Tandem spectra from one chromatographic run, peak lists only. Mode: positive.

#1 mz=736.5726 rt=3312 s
125.000 2
184.073 100
185.077 26
186.078 10

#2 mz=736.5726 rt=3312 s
184.029 100
185.035 28
186.028 14
378.264 3
479.443 1

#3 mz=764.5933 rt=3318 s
125.000 4
127.004 2
184.073 100
185.077 44
186.078 46
187.081 10
188.082 1

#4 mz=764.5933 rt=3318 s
184.042 100
185.015 54
186.013 49
187.025 12
188.021 2
498.492 1
705.663 12

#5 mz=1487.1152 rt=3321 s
478.330 17
543.650 15
692.661 21
718.757 71
719.663 56
720.949 7
727.335 100
732.834 17
733.845 50
742.812 54
743.688 36
744.693 37
745.827 35
756.730 11
768.982 68
769.841 25
770.739 13
778.872 7
781.679 15
782.651 15
783.671 13
796.835 8
901.741 13
908.723 8
927.190 11
951.766 7
952.844 28
1426.161 7

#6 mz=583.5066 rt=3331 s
131.034 4
135.027 4
149.048 3
171.118 4
175.136 3
177.130 3
185.139 3
187.161 4
199.201 3
201.151 7
203.136 9
243.246 3
257.244 3
261.311 5
267.213 7
269.233 24
271.239 5
277.270 7
279.259 100
285.255 18
287.265 5
305.382 4
425.520 5
491.534 15
509.598 7
527.472 6
547.594 5
565.601 33

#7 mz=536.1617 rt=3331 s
147.066 12
149.045 35
167.056 4
221.085 12
223.064 9
225.043 1
239.095 3
281.052 100
297.083 3
299.062 63
326.966 8
341.018 16
344.977 8
355.070 2
359.029 10
415.038 64
503.108 13

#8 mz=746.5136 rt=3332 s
163.927 1
183.997 31
184.974 5
386.256 7
463.308 3
481.257 4
583.573 1
605.558 17
623.574 8
703.516 100

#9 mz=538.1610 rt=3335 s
147.066 26
149.045 71
150.044 10
151.042 19
167.056 8
221.085 16
223.067 12
225.058 6
239.096 5
281.052 89
282.052 40
283.049 100
299.062 59
300.062 26
301.059 65
326.965 8
328.964 16
341.018 8
342.019 7
343.016 21
344.977 9
345.976 8
346.974 20
359.029 5
361.027 14
415.036 12
416.038 13
417.035 84

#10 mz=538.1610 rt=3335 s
281.022 9
282.038 5
283.027 11
298.962 2
300.995 2
504.204 3
505.134 40
519.588 1
521.112 100

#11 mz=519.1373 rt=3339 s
147.066 17
149.045 46
167.056 5
221.084 12
223.064 7
225.042 3
239.095 5
263.112 1
280.263 2
281.051 100
299.062 63
326.966 15
341.018 15
344.976 17
355.068 2
359.030 9
415.037 39
446.525 1
459.768 1
503.110 1

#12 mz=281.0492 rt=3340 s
247.243 1
265.021 3
265.254 1
267.000 1
281.052 100

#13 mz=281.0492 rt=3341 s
114.090 3
121.121 2
123.092 4
128.097 2
137.121 3
138.068 2
151.158 2
153.135 3
157.147 2
163.073 3
164.176 3
165.175 4
168.041 3
170.207 2
185.184 4
193.183 2
197.199 2
199.222 3
207.197 3
239.276 3
245.309 21
246.229 36
253.250 2
263.241 71
264.251 100
265.057 20
267.017 15
269.034 2

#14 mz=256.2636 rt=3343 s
82.044 4
99.921 3
109.090 4
110.930 3
114.060 7
116.088 9
130.135 3
135.077 3
137.088 5
138.034 6
155.954 3
164.197 3
168.095 3
172.034 4
178.133 4
184.192 2
196.105 29
199.180 4
200.204 4
214.269 7
215.181 3
221.272 14
222.222 6
226.113 3
236.218 4
237.099 8
238.111 68
239.170 100

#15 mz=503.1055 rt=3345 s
147.066 35
149.045 100
167.056 11
221.085 27
225.043 2
239.095 8
281.052 100
299.062 61
324.988 1
326.966 35
341.018 26
344.977 38
359.029 17
399.007 3
415.037 54

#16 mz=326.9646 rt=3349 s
95.031 8
99.079 31
163.149 7
167.205 15
175.027 25
177.222 13
195.001 8
198.875 14
204.182 12
217.272 37
221.173 11
223.180 5
248.198 10
251.067 86
253.271 10
255.290 11
263.241 6
267.108 100
268.268 7
270.277 18
272.928 24
280.252 17
283.256 12
285.271 19
291.813 8
298.672 14

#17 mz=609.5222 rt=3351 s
131.043 3
135.032 3
145.034 4
159.031 4
171.052 3
185.150 4
187.125 3
199.133 5
201.100 3
203.166 5
213.169 4
227.145 3
261.246 5
267.335 3
269.233 8
277.262 5
279.265 100
285.236 9
287.292 7
303.264 4
305.309 33
311.281 8
451.522 4
517.568 7
535.625 6
551.597 3
573.623 6
591.623 36

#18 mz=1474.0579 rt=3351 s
361.218 10
364.313 31
387.363 13
390.253 8
484.758 6
609.549 4
704.504 3
706.835 11
724.611 82
730.696 8
732.825 13
742.678 4
744.703 5
750.556 100
751.613 3
758.965 3
761.303 2
768.727 13
769.583 2
772.526 6
782.657 5
783.721 4
784.505 4
849.604 3
946.901 19
952.807 3
972.865 18
1455.216 3

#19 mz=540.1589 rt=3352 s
147.066 22
149.045 71
149.062 13
150.044 16
151.042 55
221.084 9
223.081 10
225.046 7
227.038 9
281.052 32
282.052 31
283.049 100
284.049 32
285.046 38
299.062 19
300.062 21
301.059 63
302.059 20
303.056 32
328.963 15
329.964 9
330.962 19
345.011 8
346.975 15
347.974 10
348.972 17
361.021 6
419.033 13

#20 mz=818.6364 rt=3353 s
184.030 100
227.162 1
504.494 12
505.525 4
506.440 3
508.467 1
552.455 7
605.759 3
607.845 1
619.724 3
631.709 4
632.745 2
633.676 23
634.437 1
677.563 20
695.362 3
720.682 3
758.594 6
759.649 35
760.679 46
761.764 1
800.819 5
801.839 1

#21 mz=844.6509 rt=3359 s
183.973 7
504.388 2
657.612 1
658.842 4
659.748 22
661.636 4
682.692 1
703.720 2
784.622 11
785.632 59
786.702 100
787.823 1
798.655 2
808.586 1
826.776 5

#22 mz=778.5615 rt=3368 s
292.351 2
387.294 23
388.311 39
389.308 26
390.285 71
391.283 100
392.276 57
609.578 1
636.772 1
637.614 4
719.566 9
735.564 1
759.637 8
760.701 31

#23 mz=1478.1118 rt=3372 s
611.673 3
691.645 4
692.637 51
701.289 3
706.652 5
717.684 6
718.711 100
719.512 3
726.613 3
730.857 4
732.707 21
733.944 3
734.784 9
744.582 18
745.780 3
752.684 4
760.751 71
761.815 7
774.744 14
786.760 23
787.867 3
800.764 6
871.872 2
901.785 4
943.584 12
969.698 3
1331.944 3
1419.288 12

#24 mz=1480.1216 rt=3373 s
692.651 10
693.784 20
694.647 8
718.573 19
719.730 37
720.683 35
732.749 47
734.537 17
735.381 4
744.689 5
745.867 6
746.788 5
748.507 56
760.749 19
761.653 23
762.673 100
763.828 3
774.655 5
775.776 11
786.590 5
787.743 7
788.886 7
801.680 5
931.832 6
944.889 6
945.766 5
1421.313 12
1426.922 4

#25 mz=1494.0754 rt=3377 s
577.589 5
578.741 2
706.644 3
707.570 4
732.697 11
733.674 23
734.679 96
735.614 77
747.724 4
748.664 16
749.693 13
760.676 94
761.668 100
762.708 13
763.689 6
774.695 12
775.700 15
776.718 8
777.672 8
789.763 2
820.808 3
917.744 5
918.636 3
943.748 6
944.748 14
945.807 5
967.561 3
1436.114 11

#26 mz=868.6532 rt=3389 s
184.098 2
207.961 2
246.181 3
283.176 2
285.987 2
307.193 2
385.401 4
464.346 4
504.479 6
584.168 6
586.432 4
588.662 3
614.542 2
655.739 2
669.681 5
682.870 4
683.766 38
685.690 7
727.643 2
767.578 2
770.822 3
783.782 9
808.596 11
809.658 31
810.730 100
832.791 3
850.745 26
851.839 5

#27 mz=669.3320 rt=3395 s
139.075 1
165.159 1
181.155 2
195.098 1
277.235 10
294.068 1
295.245 100
326.288 24
339.992 38
650.422 3
652.179 94

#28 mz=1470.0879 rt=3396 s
363.387 12
364.372 10
390.390 2
585.657 8
603.671 100
604.693 8
707.650 2
708.869 6
724.938 3
725.975 6
726.589 68
734.671 5
743.753 6
744.687 79
745.620 6
748.775 2
749.838 3
751.705 3
860.566 2
892.834 2
942.911 3
967.091 13
968.043 2
1087.910 3
1352.297 2
1410.071 2
1451.911 3
1453.044 2

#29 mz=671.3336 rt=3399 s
137.119 1
138.138 1
151.144 1
152.091 3
165.172 2
166.125 1
193.146 1
277.245 9
278.348 4
295.310 83
296.283 35
312.331 1
314.338 1
326.389 22
327.308 26
328.387 3
340.032 17
341.112 15
342.058 22
475.418 1
635.629 2
636.802 1
652.048 5
652.807 5
653.745 36
654.381 100

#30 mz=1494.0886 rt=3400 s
341.330 4
364.341 10
392.364 12
603.622 93
609.606 5
627.609 46
707.647 4
726.645 25
732.681 22
733.688 25
734.667 96
744.646 54
747.769 5
748.745 17
750.593 74
760.653 100
761.713 24
762.793 4
768.593 38
774.769 19
775.813 10
788.875 4
917.776 8
943.898 8
966.891 5
990.908 5
994.948 9
1435.167 4

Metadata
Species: Homo sapiens
Instrument: LTQ Orbitrap Velos
Time: 12 hours
Treatment: mock infection
Material: Calu-3 2B4 cells
Method: lipidomics, positive mode
Project: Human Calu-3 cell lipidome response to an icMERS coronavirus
